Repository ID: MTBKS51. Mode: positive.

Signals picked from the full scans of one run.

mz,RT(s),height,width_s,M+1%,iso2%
401.282,878,3.4e1,7,-,-
492.442,879,7.3e1,8,-,-
436.377,879,4.1e1,7,-,-
142.989,879,3.5e1,4,-,-
468.443,879,7.1e1,8,-,-
488.409,879,3.7e1,4,-,-
464.412,880,7.8e1,29,-,-
450.393,880,5.5e1,11,-,-
571.446,880,5.1e1,9,-,-
408.347,880,5.0e1,6,-,-
422.359,880,4.8e1,9,-,-
335.273,880,4.2e1,7,-,-
452.398,880,1.1e2,54,-,-
522.480,880,4.6e1,7,-,-
703.516,880,4.0e1,13,-,-
580.563,880,3.8e1,7,-,-
532.458,880,3.8e1,5,-,-
509.467,880,3.2e1,3,-,-
512.396,881,5.9e1,11,-,-
542.430,881,5.6e1,5,-,-
481.446,881,4.5e1,5,-,-
182.962,881,1.0e2,41,-,-
478.426,881,8.2e1,26,-,-
556.434,881,5.4e1,2,-,-
536.498,881,4.9e1,10,-,-
560.500,881,4.1e1,9,-,-
410.340,882,6.9e1,3,-,-
584.461,882,6.2e1,17,-,-
576.526,882,4.2e1,14,-,-
541.434,882,3.8e1,9,-,-
484.379,882,8.9e1,6,-,-
508.462,882,5.3e1,7,-,-
542.423,882,5.2e1,4,55,-
380.325,882,4.2e1,6,-,-
639.265,882,3.6e1,8,-,-
528.403,883,9.4e1,11,-,-
256.260,883,7.4e1,18,-,-
584.470,883,5.1e1,4,-,-
562.511,883,4.7e1,10,-,-
495.445,883,4.1e1,7,-,-
394.339,883,4.1e1,14,-,-
474.396,883,3.4e1,5,-,-
527.421,884,4.6e1,13,-,-
616.452,884,4.5e1,3,-,-
592.557,884,4.3e1,5,-,-
590.545,884,3.9e1,15,-,-
140.994,884,8.2e1,7,-,-
479.425,884,5.7e1,15,-,-
550.516,884,5.0e1,9,-,-
529.407,884,3.9e1,8,-,-
284.908,885,6.5e1,11,-,-
424.361,885,5.7e1,4,-,-
502.423,885,5.1e1,19,-,-
335.268,885,4.8e1,8,-,-
488.401,885,4.5e1,3,-,-
594.562,885,3.4e1,5,-,-
512.406,886,5.7e1,10,-,-
606.564,886,5.2e1,5,-,-
566.542,886,5.2e1,14,39,-
408.350,886,4.5e1,4,-,-
616.442,886,4.3e1,4,-,-
145.956,886,4.1e1,16,-,-
588.529,886,3.9e1,6,-,-
520.471,886,6.4e1,17,-,-
540.434,886,5.8e1,10,-,-
600.440,886,4.6e1,5,-,-
518.456,887,5.7e1,6,-,-
614.465,887,8.9e1,9,-,-
538.513,887,5.7e1,10,-,-
510.484,887,5.3e1,11,-,-
443.322,887,4.3e1,15,-,-
245.881,887,3.8e1,7,-,-
149.024,887,3.5e1,24,-,-
478.419,888,8.6e1,4,-,-
243.882,888,8.4e1,6,-,-
572.423,888,5.8e1,4,-,-
450.389,888,5.7e1,7,-,-
556.428,888,5.7e1,3,-,-
453.404,888,5.5e1,6,-,-
628.491,888,4.9e1,6,-,-
411.342,888,4.3e1,4,-,-
602.545,888,3.9e1,7,-,-
467.342,888,3.2e1,4,-,-
283.276,888,5.5e1,5,-,-
622.595,888,4.7e1,6,-,-
271.275,888,3.3e1,4,-,-
529.415,889,5.6e1,6,-,-
503.420,889,3.5e1,3,-,-
547.481,889,3.3e1,9,-,-
578.538,889,5.4e1,9,-,-
401.280,889,4.1e1,9,-,-
716.527,889,3.8e1,7,-,-
576.520,890,5.6e1,7,-,-
474.390,890,3.8e1,5,-,-
523.477,890,3.7e1,4,-,-
659.486,890,3.5e1,11,-,-
492.438,890,9.5e1,11,-,-
440.350,890,7.9e1,6,-,-
482.458,890,7.9e1,7,-,-
490.420,890,7.2e1,10,-,-
